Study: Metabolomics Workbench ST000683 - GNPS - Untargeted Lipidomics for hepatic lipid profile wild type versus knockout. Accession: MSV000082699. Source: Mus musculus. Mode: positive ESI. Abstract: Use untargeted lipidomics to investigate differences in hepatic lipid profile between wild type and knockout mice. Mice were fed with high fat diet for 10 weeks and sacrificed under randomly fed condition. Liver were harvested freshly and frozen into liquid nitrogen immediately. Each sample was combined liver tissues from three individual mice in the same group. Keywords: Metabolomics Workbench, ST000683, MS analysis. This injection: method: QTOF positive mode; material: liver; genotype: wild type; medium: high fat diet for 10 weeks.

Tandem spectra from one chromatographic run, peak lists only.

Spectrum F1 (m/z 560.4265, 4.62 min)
(560.4198 100.0)
(88.1114 26.9)

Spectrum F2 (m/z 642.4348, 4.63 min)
(625.3196 100.0)
(625.4120 15.0)
(513.1971 10.6)
(569.2646 7.4)
(512.1913 7.2)
(568.2576 5.6)
(505.3464 4.5)
(385.2960 4.0)
(467.3752 3.6)
(621.3148 3.0)
(509.1852 2.8)
(624.3205 2.7)
(456.1297 2.7)
(119.0856 2.6)

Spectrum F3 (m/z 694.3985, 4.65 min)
(694.3980 100.0)
(621.3036 15.3)
(579.5335 14.2)
(74.0981 8.7)
(509.1943 1.4)
(565.2501 1.2)
(453.1194 1.0)
(509.1691 0.6)
(335.1720 0.5)

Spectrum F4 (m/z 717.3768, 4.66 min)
(717.3787 100.0)
(97.0770 23.2)
(184.0748 11.6)
(682.5176 7.7)
(700.3831 3.6)
(699.4794 3.6)
(622.3036 3.4)
(616.1659 2.6)
(338.2862 2.2)
(602.5128 1.9)
(602.5367 1.9)
(576.4948 1.9)
(682.5631 1.5)
(643.2806 1.5)

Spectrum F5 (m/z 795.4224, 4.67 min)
(175.1191 100.0)
(795.4214 57.4)
(337.2741 16.3)
(361.2729 10.0)

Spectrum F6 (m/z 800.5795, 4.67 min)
(800.5685 100.0)
(782.5642 57.1)
(184.0731 14.2)
(641.5129 4.2)
(643.2944 3.0)
(621.3207 2.5)
(659.5291 1.8)
(185.0759 1.4)
(783.5209 1.4)
(559.4391 1.1)

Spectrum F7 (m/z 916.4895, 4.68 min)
(621.3109 100.0)
(638.3379 38.2)
(565.2480 12.5)
(916.4848 8.3)
(509.1862 7.7)
(335.1797 2.1)

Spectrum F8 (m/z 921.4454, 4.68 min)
(643.2913 100.0)
(921.4461 60.4)
(301.1400 15.5)

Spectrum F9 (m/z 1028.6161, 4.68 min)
(621.3110 100.0)
(638.3377 38.8)
(1028.6152 17.2)
(565.2459 9.3)
(509.1839 4.7)
(407.3510 3.6)
(408.3572 3.0)
(391.2844 2.3)

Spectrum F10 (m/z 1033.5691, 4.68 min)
(1033.5704 100.0)
(643.2895 82.9)
(413.2666 41.6)

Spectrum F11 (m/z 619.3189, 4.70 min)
(565.2307 100.0)
(560.1668 82.9)
(456.3246 30.0)

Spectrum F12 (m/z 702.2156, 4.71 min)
(702.2104 100.0)
(644.2963 88.0)
(371.1006 54.8)
(355.0705 50.7)
(445.1178 39.2)
(429.0847 33.2)
(643.2931 30.3)
(341.0176 23.1)
(281.0513 15.1)
(223.0628 13.6)
(369.2278 9.6)
(297.0837 8.8)
(453.3553 8.6)
(267.0005 7.3)

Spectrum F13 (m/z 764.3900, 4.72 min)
(621.3062 100.0)
(143.1531 72.6)
(623.5007 32.5)
(144.1575 21.5)
(663.3224 18.5)
(509.1861 11.8)
(565.2518 11.7)
(704.3035 8.8)
(579.5304 4.0)
(143.1190 3.9)
(335.1771 3.5)
(339.2887 3.5)
(102.0914 3.0)
(144.1161 2.6)

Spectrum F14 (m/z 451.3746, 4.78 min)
(451.3752 100.0)
(307.2210 14.3)
(59.0640 12.9)
(391.3110 12.8)
(279.1891 12.2)
(303.2342 11.8)
(165.0911 10.8)
(251.1662 7.5)
(391.2706 6.7)
(179.1095 6.6)
(191.1037 6.6)
(391.3320 6.0)
(279.2072 5.7)
(191.1330 5.6)

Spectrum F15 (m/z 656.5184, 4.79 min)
(467.3716 100.0)
(383.2418 65.4)
(639.4237 12.3)
(639.3180 7.0)
(155.1046 3.5)
(621.4622 2.4)
(119.0857 2.2)
(266.1739 2.1)

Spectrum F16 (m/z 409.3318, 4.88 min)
(409.3306 100.0)
(149.0225 59.0)
(392.2896 57.0)
(150.0270 32.0)
(165.0932 14.1)
(177.0904 13.8)
(167.0350 11.9)
(391.3265 10.3)
(151.0770 9.5)
(293.2129 8.2)
(205.1228 7.1)
(191.1022 7.0)
(71.0868 6.5)
(335.2613 6.3)

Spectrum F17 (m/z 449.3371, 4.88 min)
(449.3373 100.0)
(59.0632 44.9)
(135.0805 1.5)
(413.3018 1.0)

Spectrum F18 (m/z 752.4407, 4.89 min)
(752.4469 100.0)
(132.1381 43.3)
(184.0724 15.7)
(86.0986 1.9)
(132.1102 1.5)
(413.2586 1.5)
(673.4843 1.2)
(128.1184 1.2)
(685.2507 0.9)
(643.2917 0.9)
(130.0956 0.9)

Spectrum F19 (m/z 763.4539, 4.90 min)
(143.1536 100.0)
(574.4926 51.1)
(622.4974 8.3)
(573.4828 7.8)
(616.1849 7.4)
(143.1168 5.8)
(485.3576 4.9)
(184.0755 3.1)
(703.2867 2.9)
(616.1422 2.7)
(587.4578 2.6)
(139.1266 2.6)
(622.4650 2.3)
(616.2009 2.0)

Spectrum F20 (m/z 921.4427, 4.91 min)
(643.2929 100.0)
(921.4410 83.0)
(301.1404 22.1)

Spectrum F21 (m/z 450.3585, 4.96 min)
(409.3666 100.0)
(59.0626 86.4)
(415.3686 28.6)
(433.3326 20.5)
(391.3569 14.6)
(391.2832 11.7)
(151.0770 11.3)
(60.0635 11.1)
(415.3504 9.3)
(433.3859 7.0)
(415.3141 6.9)
(177.0970 6.7)
(149.0257 6.4)
(191.1078 6.1)

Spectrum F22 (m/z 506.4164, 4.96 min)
(506.4188 100.0)
(88.1124 57.3)
(489.3261 10.3)
(377.1867 8.4)
(59.0621 6.5)
(489.2068 5.9)
(116.1447 5.7)
(116.0842 5.7)
(446.3352 4.2)
(489.2987 3.7)
(84.0806 1.8)

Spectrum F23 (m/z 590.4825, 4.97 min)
(590.4763 100.0)
(352.2545 46.2)
(334.2403 28.1)
(573.3931 14.8)
(367.3368 8.8)
(572.4553 8.4)
(573.4540 7.1)
(291.2361 5.1)
(385.3471 4.7)
(348.2559 4.3)
(530.1224 3.7)
(572.4795 3.6)
(555.4471 3.4)
(177.1123 3.2)

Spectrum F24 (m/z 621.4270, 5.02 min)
(621.4262 100.0)
(509.1859 38.3)
(565.2477 24.1)
(453.1224 10.3)
(335.1789 7.2)
(223.0519 7.1)
(279.1151 5.7)
(271.2059 4.3)
(397.0558 2.7)
(561.3486 2.6)
(215.1438 2.0)
(433.1611 1.5)
(603.4263 1.2)
(619.3127 1.1)

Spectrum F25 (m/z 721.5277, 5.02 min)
(721.5204 100.0)
(101.1077 17.6)
(661.4482 6.7)
(661.4714 5.9)
(704.5051 4.0)
(313.1437 3.9)
(719.1218 3.1)
(617.1880 3.0)
(331.2249 1.9)
(102.1239 1.8)
(314.1367 1.8)
(489.3617 1.6)
(59.0628 1.5)
(100.1147 1.5)

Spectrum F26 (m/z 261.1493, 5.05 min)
(98.9750 100.0)
(158.9956 46.0)
(244.1199 38.9)
(159.9972 37.8)
(219.1592 34.4)
(244.1937 31.1)
(140.0052 29.5)
(159.0286 28.4)
(160.0346 25.2)
(226.1787 24.9)
(201.0597 23.5)
(99.9812 13.3)
(201.0223 7.1)
(244.1651 5.2)

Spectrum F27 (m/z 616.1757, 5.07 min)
(616.1738 100.0)
(557.1598 12.5)
(498.1484 2.3)
(581.4027 1.3)
(385.2688 1.1)
(614.1882 0.7)
(557.2133 0.6)

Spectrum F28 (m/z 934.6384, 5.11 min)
(934.6421 100.0)
(749.4244 17.1)
(693.3628 10.6)
(527.2990 8.6)
(731.4139 7.0)
(637.3026 6.5)
(805.4950 5.9)
(675.3559 4.3)
(471.2397 4.1)
(581.2388 4.0)
(415.1785 3.8)
(861.5599 2.3)
(619.2949 2.3)
(563.2268 2.3)

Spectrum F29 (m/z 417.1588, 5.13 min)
(417.1600 100.0)
(331.2995 11.9)
(400.3373 11.2)
(229.0040 9.8)
(361.0991 9.1)
(147.1157 6.2)
(357.2461 4.9)
(271.2052 4.0)
(223.0464 3.5)
(335.1831 3.4)
(105.0755 3.1)
(281.1288 3.1)
(147.0199 2.8)
(201.1638 2.2)

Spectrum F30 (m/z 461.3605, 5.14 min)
(461.3613 100.0)
(419.3511 82.6)
(155.0692 52.6)
(153.0529 17.5)
(71.0621 6.5)
(183.0673 5.3)
(408.3743 4.7)
(307.3062 4.1)
(444.3944 3.7)
(123.1151 3.5)
(177.1633 3.5)
(427.3581 3.0)
(426.3855 3.0)
(401.3434 2.9)
